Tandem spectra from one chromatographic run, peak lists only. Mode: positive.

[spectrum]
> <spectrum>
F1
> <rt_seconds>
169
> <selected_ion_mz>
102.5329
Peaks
56.9655  100
70.0131  12
79.0184  42
88.0235  19

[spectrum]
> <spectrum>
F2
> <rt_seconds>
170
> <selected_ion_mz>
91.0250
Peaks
56.9655  100
70.0127  2
79.0184  13
88.0235  10

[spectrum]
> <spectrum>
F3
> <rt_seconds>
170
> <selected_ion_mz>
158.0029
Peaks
56.9655  5
78.9975  21
97.0079  68
106.9922  56
120.0237  4
125.0025  100
130.0081  6
148.0183  6
158.0028  2

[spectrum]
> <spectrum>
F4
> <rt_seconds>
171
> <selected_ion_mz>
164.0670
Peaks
53.0440  2
56.9654  5
58.0659  4
68.9649  2
80.9455  3
81.9455  5
82.0143  13
84.9602  5
95.0606  4
100.0247  100
111.9634  3
116.9663  10
117.9664  10
118.0349  27
118.0652  3
123.0404  10
139.9823  4
140.0297  3
140.9818  23
141.0246  62
146.0198  3

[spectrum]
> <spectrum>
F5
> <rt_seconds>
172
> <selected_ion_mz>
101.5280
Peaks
56.9655  100
70.0131  17
79.0183  53
88.0235  17

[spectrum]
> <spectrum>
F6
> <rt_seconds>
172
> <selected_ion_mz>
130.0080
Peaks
60.9583  3
60.9871  4
74.0241  4
78.9975  18
84.0448  11
88.9529  26
97.0079  100
102.0130  3
106.9633  5
120.0236  30
124.9738  2
130.0077  3

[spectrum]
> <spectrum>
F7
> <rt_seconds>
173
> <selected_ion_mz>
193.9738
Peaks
58.0658  26
107.0493  18
135.0440  100

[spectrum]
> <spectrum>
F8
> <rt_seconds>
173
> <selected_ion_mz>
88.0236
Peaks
58.0658  7
60.0451  21
70.0657  100
71.0133  40
88.0221  6

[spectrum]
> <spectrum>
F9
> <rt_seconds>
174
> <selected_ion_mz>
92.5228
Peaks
60.5018  7
60.9584  100
69.5069  22
71.3888  10
78.5122  19
80.4065  5
90.0203  6

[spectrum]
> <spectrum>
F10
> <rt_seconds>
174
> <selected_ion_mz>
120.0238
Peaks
60.9583  8
62.0459  5
78.9976  6
92.0500  13
97.0080  53
97.9827  6
102.0917  100
109.9612  6
120.0236  79

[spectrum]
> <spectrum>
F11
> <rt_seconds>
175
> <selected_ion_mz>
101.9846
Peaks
56.9655  100
70.0131  11
79.0184  47
88.0236  23

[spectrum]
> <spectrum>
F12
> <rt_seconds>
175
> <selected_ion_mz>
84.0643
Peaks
56.0502  100
60.9583  4
67.0548  3

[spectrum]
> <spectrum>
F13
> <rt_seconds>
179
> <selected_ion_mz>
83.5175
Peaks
55.0550  58
56.0503  100
60.9585  44

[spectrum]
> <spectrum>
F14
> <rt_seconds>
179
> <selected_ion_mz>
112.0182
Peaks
56.9655  36
61.0404  16
68.0080  20
68.0503  2
70.9425  9
71.0536  6
71.0570  3
74.9759  2
77.0133  61
84.0813  2
86.0183  21
88.0049  3
88.9529  3
89.0023  100
94.0652  2
98.0075  48

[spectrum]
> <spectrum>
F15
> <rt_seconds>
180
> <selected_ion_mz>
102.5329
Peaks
56.9655  100
70.0132  7
79.0183  44
88.0236  21

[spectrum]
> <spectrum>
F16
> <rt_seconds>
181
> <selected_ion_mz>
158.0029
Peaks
56.9655  4
60.9873  2
78.9975  22
97.0079  70
106.9922  60
120.0237  4
125.0025  100
130.0079  6
148.0185  7
158.0028  3

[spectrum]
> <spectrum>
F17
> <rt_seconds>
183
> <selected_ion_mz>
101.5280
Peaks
56.9655  100
70.0131  18
79.0183  54
88.0235  17

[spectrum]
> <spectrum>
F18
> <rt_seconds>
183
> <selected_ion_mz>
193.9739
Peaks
58.0658  27
107.0494  17
135.0440  100

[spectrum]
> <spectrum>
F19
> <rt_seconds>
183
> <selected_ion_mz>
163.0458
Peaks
56.9654  4
80.9455  40
84.9600  11
98.9559  11
105.0337  2
116.9663  64
122.0192  6
138.0339  7
139.9820  100
140.0297  96
163.0457  45

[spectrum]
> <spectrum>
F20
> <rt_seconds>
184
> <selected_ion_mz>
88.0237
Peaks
60.0450  9
70.0657  100
71.0133  32

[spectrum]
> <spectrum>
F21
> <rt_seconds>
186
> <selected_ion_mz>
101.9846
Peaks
56.9655  100
70.0131  14
79.0183  49
88.0235  23

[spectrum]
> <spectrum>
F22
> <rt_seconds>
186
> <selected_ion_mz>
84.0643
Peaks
56.0502  100
57.0704  3
60.9584  12

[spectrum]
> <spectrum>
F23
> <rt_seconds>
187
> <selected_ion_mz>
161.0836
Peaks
56.9654  45
60.9584  7
72.9380  4
78.9503  8
84.9601  29
95.0859  6
96.9605  5
113.9638  16
114.9710  24
117.0375  4
119.9576  4
120.0242  5
128.9512  4
137.9868  38
138.0140  4
138.0341  100
145.0753  4
161.0830  7

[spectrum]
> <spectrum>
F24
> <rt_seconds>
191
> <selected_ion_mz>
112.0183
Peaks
56.9655  37
61.0403  19
68.0081  24
70.9421  6
77.0134  84
84.0814  5
86.0186  27
88.0046  7
88.9526  5
89.0024  100
91.8837  3
98.0076  57

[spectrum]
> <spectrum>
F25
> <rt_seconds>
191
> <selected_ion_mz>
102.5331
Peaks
56.9655  100
70.0132  11
79.0184  39
88.0236  19

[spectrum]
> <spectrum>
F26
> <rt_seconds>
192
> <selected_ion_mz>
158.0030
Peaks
56.9655  4
78.9975  22
97.0079  74
106.9922  57
120.0236  4
125.0025  100
130.0080  7
148.0185  9
158.0028  3

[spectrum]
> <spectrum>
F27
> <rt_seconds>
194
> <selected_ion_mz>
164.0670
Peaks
56.9657  3
72.0814  9
81.9455  4
82.0143  18
84.9600  3
100.0247  100
105.0697  2
116.9663  5
117.9660  3
118.0347  24
120.1021  2
123.0406  9
128.0813  8
139.9820  4
140.0298  3
140.9819  14
141.0247  47
141.0505  2
164.0699  3

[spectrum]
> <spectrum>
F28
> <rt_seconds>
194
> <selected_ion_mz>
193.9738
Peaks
56.9655  3
58.0658  26
107.0494  17
135.0440  100

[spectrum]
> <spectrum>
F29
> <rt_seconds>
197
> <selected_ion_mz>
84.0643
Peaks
52.9085  3
56.0502  100
57.0706  34
60.9584  5

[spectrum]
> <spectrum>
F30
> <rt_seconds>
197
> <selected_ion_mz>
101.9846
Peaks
56.9655  100
70.0131  13
79.0184  51
88.0235  21

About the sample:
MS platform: Q Exactive Plus
Study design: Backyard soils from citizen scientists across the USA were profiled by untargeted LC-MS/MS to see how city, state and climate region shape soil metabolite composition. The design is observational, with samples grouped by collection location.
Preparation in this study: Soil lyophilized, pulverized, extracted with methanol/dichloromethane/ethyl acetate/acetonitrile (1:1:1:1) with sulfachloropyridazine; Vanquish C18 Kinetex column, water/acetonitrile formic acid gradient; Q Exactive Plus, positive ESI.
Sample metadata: extract: methanol/dichloromethane/ethyl acetate/acetonitrile 1:1:1:1; method: C18 reverse phase, positive mode, Q Exactive Plus; material: backyard soil; state: OK; setting: city: Oklahoma City
Project: Universtiy of Oklahoma USA soils 2019
